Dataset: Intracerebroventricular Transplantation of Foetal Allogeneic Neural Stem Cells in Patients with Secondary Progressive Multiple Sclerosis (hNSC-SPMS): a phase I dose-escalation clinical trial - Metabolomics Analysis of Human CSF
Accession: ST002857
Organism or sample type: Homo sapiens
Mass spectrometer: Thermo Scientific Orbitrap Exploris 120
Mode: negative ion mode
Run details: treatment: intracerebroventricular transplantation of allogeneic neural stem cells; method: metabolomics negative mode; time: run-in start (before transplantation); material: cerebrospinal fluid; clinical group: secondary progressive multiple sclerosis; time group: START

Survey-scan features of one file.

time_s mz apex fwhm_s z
138 299.0501 1.1e5 2 -
138 595.1197 8.8e5 3 1
138 136.8632 7.7e5 6 -
138 662.0563 5.9e5 1 1
138 732.1397 3.5e5 2 -
138 82.9541 3.4e5 10 -
138 166.9937 3.0e5 9 -
138 391.0196 2.3e5 4 -
138 253.2173 1.7e5 4 -
138 716.1265 1.7e5 2 1
138 115.0401 1.4e5 2 -
138 217.8539 1.4e5 5 -
138 379.2160 1.3e5 1 -
138 405.2858 1.3e5 3 -
138 71.0139 9.9e4 5 -
139 729.1416 1.1e6 3 1
139 463.0589 9.5e5 2 1
139 593.1224 7.5e5 2 1
139 271.2279 6.3e5 2 -
139 367.1609 1.3e5 4 -
139 902.5217 1.1e5 2 -
139 820.5633 9.3e4 2 -
139 367.2696 9.0e4 5 -
139 688.1444 1.4e6 3 1
139 403.2703 1.2e5 2 -
139 147.9465 1.0e5 4 -
139 945.1831 4.5e5 4 1
139 269.2122 4.5e5 2 -
139 377.0390 3.2e5 1 -
139 413.0154 3.0e5 1 -
139 329.2883 1.8e5 9 -
139 732.1162 1.7e5 2 1
139 404.2921 8.3e4 2 -
139 226.8011 7.8e4 2 -
139 371.0659 1.5e6 2 1
139 705.0972 5.2e5 3 1
139 248.0800 4.6e5 9 -
139 943.1838 4.1e5 4 1
139 197.1547 3.2e5 2 -
139 932.1307 2.5e5 6 -
139 180.0336 2.0e5 7 -
139 284.2676 1.3e5 4 -
139 381.1953 1.1e5 4 -
139 277.0333 1.1e5 5 -
140 445.0848 1.0e6 2 -
140 669.1206 7.0e5 2 1
140 463.0954 6.8e5 1 1
140 339.1998 6.2e5 11 -
140 149.0095 3.0e5 2 -
140 525.2013 2.3e5 8 1
140 426.1875 2.0e5 8 -
140 242.0598 1.5e5 4 -
140 701.5942 1.3e5 6 -
140 427.1822 1.0e5 4 -
140 579.3575 8.6e4 3 -
140 421.2990 8.3e4 2 -
140 561.4375 7.0e4 2 -
140 221.1547 1.2e6 1 -
140 311.1687 1.1e6 10 -
140 526.0909 5.6e5 1 -
140 929.1325 3.3e5 5 -
140 653.0472 1.9e5 1 -
140 367.2224 1.5e5 7 -
140 446.1705 1.5e5 6 -
140 358.9932 1.4e5 6 -
140 361.2780 1.0e5 4 -
140 100.9336 1.0e5 4 -
140 126.9359 9.5e4 3 -
140 417.2681 8.5e4 4 -
140 821.5659 7.8e4 4 -
140 179.0349 6.9e4 2 -
140 443.2421 1.4e6 16 -
140 515.4501 4.5e5 1 -
140 392.3094 4.2e5 7 -
140 333.1381 3.8e5 1 -
140 896.1540 2.6e5 4 1
140 352.2067 2.5e5 5 -
140 536.3809 2.3e5 6 -
140 326.1878 2.2e5 10 -
140 525.0414 1.8e5 1 -
140 241.2173 1.1e5 2 -
140 158.8710 1.1e5 4 -
140 401.1408 1.1e5 5 -
140 257.1760 8.4e4 2 -
140 168.9893 8.3e4 3 -
140 612.3861 8.0e4 3 -
140 934.1281 6.9e4 2 -
141 275.0364 3.1e5 5 -
141 355.2490 1.6e5 1 -
141 418.3440 1.5e5 4 -
141 794.5472 1.3e5 5 1
141 366.1678 1.3e5 3 -
141 594.3756 1.2e5 3 -
141 956.1510 1.0e5 4 -
141 160.9372 9.9e4 4 -
141 793.1678 9.9e4 4 -
141 307.2002 9.5e4 4 -
141 820.6004 8.4e4 2 -
141 485.0200 1.3e6 1 1
141 509.0644 8.9e5 1 1
141 512.0391 2.3e5 1 -
141 659.0270 2.2e5 1 -
141 527.2534 1.0e5 4 -
141 381.2599 9.0e4 4 -
141 413.0154 1.1e6 1 -
141 507.0308 9.6e5 1 -
141 436.0410 6.6e5 1 1
141 357.0133 5.6e5 1 1
141 377.0389 5.2e5 1 -
141 437.1278 4.7e5 1 -
141 450.0971 3.8e5 1 -
141 437.0593 2.8e5 1 -
141 282.9952 2.7e5 2 -
141 455.0482 2.6e5 1 -
141 805.1045 1.9e5 6 1
141 581.0495 1.9e5 1 -
141 729.0874 1.2e5 3 -
141 790.1451 1.1e5 2 -
141 279.1636 9.6e4 2 -
141 823.1150 8.6e4 3 -
141 132.9002 6.8e4 3 -
142 389.0402 5.6e5 2 1
142 515.0671 3.6e5 1 -
142 441.0658 2.2e5 3 -
142 440.0691 1.5e5 2 -
142 237.0441 1.4e5 1 -
142 344.1747 1.1e5 4 -
142 653.0871 1.1e5 3 -
142 850.4902 1.1e5 4 -
142 515.4500 4.7e5 1 1
142 806.1346 4.7e5 3 1
142 517.0639 2.2e5 1 -
142 804.1608 1.4e5 3 1
142 391.1256 7.7e4 2 -
142 443.2591 7.6e4 3 -
142 803.1602 1.6e5 2 -
142 165.0194 1.6e5 5 -
142 352.2067 1.6e5 1 -
142 789.1446 1.3e5 3 -
142 201.9575 1.2e5 6 -
142 342.1726 1.1e5 2 -
142 519.1036 9.0e5 2 1
142 559.0388 7.1e5 1 1
142 645.1303 6.6e5 2 1
142 511.3585 6.1e5 6 1
142 586.0577 2.4e5 1 -
142 669.1750 2.2e5 4 1
142 297.2435 2.1e5 3 -
142 672.1492 2.0e5 2 -
142 497.0929 1.3e5 5 -
142 534.3541 1.1e5 2 -
142 393.2959 9.6e4 4 -
142 485.2712 8.7e4 2 -
142 583.0287 8.0e4 1 -
142 451.2916 7.8e4 3 -
142 110.9758 7.3e4 3 -
142 379.2441 6.7e4 2 -
143 635.0370 1.2e6 1 -
143 599.0602 1.1e6 1 -
143 637.0340 7.0e5 1 -
143 601.0571 4.1e5 1 -
143 579.1249 1.6e5 2 -
143 445.1126 1.6e5 1 -
143 585.5284 1.5e5 2 -
143 617.4823 1.3e5 5 -
143 589.3361 1.1e5 5 -
143 167.8367 8.8e4 4 -
143 199.1704 8.5e4 2 -
143 539.3262 7.3e4 2 -
143 433.3170 1.4e6 2 1
143 409.2725 1.1e6 1 -
143 411.2699 3.5e5 1 -
143 87.0088 2.4e5 17 -
143 655.1591 9.2e4 2 -
143 419.3017 3.7e5 2 -
144 595.1017 8.5e5 2 1
144 300.0257 5.8e5 3 -
144 359.0475 4.9e5 1 -
144 121.0295 1.8e5 2 -
144 169.0344 9.3e5 1 -
144 118.9328 9.0e5 2 -
144 126.9050 8.9e5 6 -
144 247.0439 8.6e5 1 -
144 155.0017 3.9e5 9 -
144 509.2608 2.9e5 2 -
144 469.2924 2.8e5 2 -
144 103.0037 2.7e5 3 -
144 118.9183 2.6e5 6 -
144 651.0865 2.3e5 2 -
144 167.0201 2.2e5 5 -
144 129.0557 2.2e5 3 -
144 152.0060 2.0e5 2 -
144 467.2320 1.9e5 5 -
144 163.0401 1.4e5 6 -
144 510.3650 5.6e5 6 -
144 282.9951 4.0e5 2 -
144 444.2450 3.3e5 19 -
144 822.1171 3.0e5 3 -
144 285.2437 2.5e5 2 -
144 588.3416 2.2e5 1 -
144 173.0455 1.8e5 2 -
144 298.1565 1.8e5 2 -
144 407.2570 8.2e5 1 -
144 68.9958 4.3e5 7 -
145 228.9661 1.3e6 1 -
145 445.0848 9.8e5 1 -
145 302.0050 8.3e5 1 -
145 393.1046 2.3e5 2 -
145 433.0665 1.5e6 1 -
145 523.1163 1.5e6 1 1
145 581.1040 1.5e6 1 1
145 539.0935 1.3e6 1 -
145 531.0464 9.6e5 1 -
145 453.0368 7.3e5 1 -
145 495.0490 6.7e5 1 -
145 305.9637 5.6e5 1 -
145 525.0764 5.4e5 2 -
145 232.9247 5.1e5 1 -
145 467.0541 5.1e5 2 -
145 306.9613 3.3e5 2 -
145 653.0865 2.6e5 2 -
145 527.0207 2.4e5 2 -
145 93.0206 1.7e5 3 -
145 147.9589 1.5e5 1 -
146 387.0608 6.3e5 1 -
146 645.0659 3.1e5 2 -
146 663.0557 3.1e5 2 -
146 468.2899 9.3e5 14 -
146 265.1479 5.0e5 32 -
146 726.1783 4.1e5 2 -
146 533.3520 3.5e5 12 -
146 243.0533 3.0e5 3 -
146 359.0839 2.6e5 2 -
146 236.0963 2.5e5 7 -
146 92.0216 1.2e6 2 -
146 317.0723 9.6e5 3 -
146 407.2655 8.5e5 6 -
146 505.0516 7.4e5 4 -
146 465.3074 4.3e5 3 -
146 93.0013 3.9e5 2 -
146 525.0593 3.3e5 3 -
146 785.0537 2.8e5 2 -
146 787.0518 2.6e5 1 -
146 321.0627 2.6e5 2 -
146 819.1364 2.1e5 2 -
146 74.9900 2.0e5 5 -
146 701.5938 1.8e5 2 -
146 594.3751 1.6e5 2 -
147 433.3171 1.3e6 1 -
147 745.1182 1.0e6 2 1
147 205.1597 1.0e6 1 -
147 74.9908 8.9e5 4 -
147 781.0947 4.7e5 1 -
147 169.0345 4.3e5 1 -
147 782.0957 3.7e5 2 -
147 165.0195 3.7e5 1 -
147 409.2540 3.7e5 3 -
147 156.9446 2.3e5 13 -
147 160.9374 2.0e5 4 -
147 617.4820 1.7e5 7 -
147 581.1042 1.1e6 1 -
147 524.0799 1.0e6 1 -
147 421.3091 9.4e5 2 -
147 539.0934 8.7e5 1 -
147 300.0257 8.7e5 1 -
147 241.0391 7.8e5 1 -
147 316.0573 5.4e5 2 -
147 301.0233 5.4e5 1 -
147 859.0910 5.2e5 3 1
147 773.2043 4.2e5 2 -
147 783.0930 4.2e5 2 1
147 300.0434 4.0e5 2 -
147 317.0547 3.7e5 1 -
147 655.0680 3.4e5 3 -
147 441.2629 3.0e5 3 -
147 282.9951 3.0e5 1 -
147 656.0692 2.7e5 2 -
147 431.3380 2.7e5 2 -
147 953.1227 2.7e5 1 1
147 417.3221 1.9e5 8 -
147 808.1146 1.7e5 2 -
147 589.3362 1.6e5 5 -
147 520.3936 1.6e5 3 -
147 677.4491 1.3e5 2 -
147 445.3536 1.3e6 2 1
147 379.0006 1.0e6 1 -
147 658.0294 9.4e5 1 -
147 136.8917 4.9e5 8 -
147 293.1793 1.6e5 2 -
147 161.9136 1.6e5 1 -
147 112.9550 1.1e5 4 -
147 302.0051 6.5e5 1 -
147 228.9661 6.4e5 1 -
147 485.0378 4.6e5 1 -
147 597.0811 3.7e5 2 1
147 423.3062 2.1e5 2 -
147 340.2031 1.7e5 2 -
148 731.0666 1.3e6 5 1
148 433.0664 1.2e6 1 -
148 523.0623 1.1e6 2 1
148 559.0388 8.3e5 5 -
148 523.1165 7.6e5 1 -
148 509.1008 6.8e5 1 -
148 857.0927 6.1e5 3 1
148 528.0876 5.6e5 1 -
148 503.0652 5.4e5 1 -
148 303.0026 4.4e5 1 -
148 417.2858 4.1e5 3 -
148 821.1163 3.1e5 4 1
148 583.0834 2.7e5 3 -
148 581.0312 2.3e5 1 -
148 586.0579 2.2e5 1 -
148 562.0352 1.8e5 1 -
148 407.2570 1.2e6 1 1
148 607.4436 3.8e5 1 -
148 507.0488 1.6e5 1 -
148 529.4659 9.2e5 1 1
148 433.0120 3.1e5 2 -
148 299.2592 4.6e5 2 -
148 469.2925 9.2e4 7 -
149 462.1163 1.0e5 6 -
149 128.0353 9.8e4 5 -
149 571.1116 7.4e4 4 -
149 845.6101 1.2e5 5 -
149 427.0674 7.7e5 2 -
149 316.0568 4.1e5 2 -
149 317.0547 3.8e5 1 -
149 785.0536 2.9e5 1 -
149 775.2018 2.3e5 1 1
149 660.0274 2.3e5 1 1
149 788.0513 1.0e5 1 -
149 372.0655 9.8e4 3 -
149 168.9894 8.7e4 5 -
149 375.0245 2.9e5 6 1
149 357.0682 1.9e5 2 -
149 160.9374 1.6e5 2 -
149 306.1968 1.5e5 6 -
149 117.9328 1.1e5 5 -
149 331.2127 1.1e5 1 -
149 535.4026 1.1e5 3 -
149 794.5471 9.8e4 5 -
149 147.9465 8.8e4 6 -
149 132.9002 7.3e4 5 -
149 373.0996 6.7e4 5 -
150 450.0928 5.5e5 2 1
150 525.2012 2.1e5 7 1
150 536.3809 2.0e5 7 -
150 467.1235 1.7e5 3 -
150 377.2990 1.3e5 5 -
150 819.1369 1.2e5 4 -
150 870.1661 9.3e4 2 -
150 115.0401 8.9e4 5 -
150 677.5496 8.4e4 6 -
150 527.2533 7.8e4 2 -
150 780.1163 6.7e4 2 -
150 367.2618 1.4e6 6 -
150 391.3150 9.4e5 6 -
150 351.2028 7.4e5 7 -
150 445.0848 5.8e5 3 -
150 417.3406 5.6e5 5 -
150 271.2279 3.4e5 2 -
150 579.1248 3.0e5 2 1
150 269.2122 1.9e5 1 -
150 342.1777 1.8e5 4 -
150 329.2883 1.5e5 5 -
150 180.0336 1.4e5 3 -
150 281.2487 1.3e5 6 -
150 426.1877 1.3e5 5 -
150 428.0683 1.2e5 2 -
150 804.5762 1.2e5 6 -
150 944.1850 1.2e5 4 -
150 277.1843 1.1e5 5 -
150 946.1832 1.1e5 3 -
150 611.3294 1.1e5 3 -
150 876.5061 9.7e4 5 -
150 126.9359 9.5e4 6 -
150 285.0831 9.0e4 2 -
150 768.5314 8.0e4 4 -
150 803.1596 7.9e4 4 -
150 645.1304 1.3e6 2 1
150 649.1250 2.4e5 2 1
150 672.1492 2.0e5 3 1
150 649.0527 1.4e5 2 -
150 163.0401 1.3e5 4 -
150 565.1088 1.0e5 2 -
150 839.0823 7.7e4 3 -
150 466.3103 7.4e4 2 -
150 393.2961 6.8e4 5 -
151 493.0696 9.7e5 2 1
151 510.0598 4.3e5 2 -
151 289.1656 1.8e5 1 -
151 341.1740 1.5e6 7 -
151 357.0138 1.1e6 2 1
151 561.0356 4.2e5 1 -
151 487.0342 3.4e5 2 -
151 473.3850 2.9e5 15 -
151 367.2154 2.8e5 6 -
151 560.0387 2.8e5 3 -
151 525.0589 2.7e5 1 -
151 723.1079 2.4e5 1 1
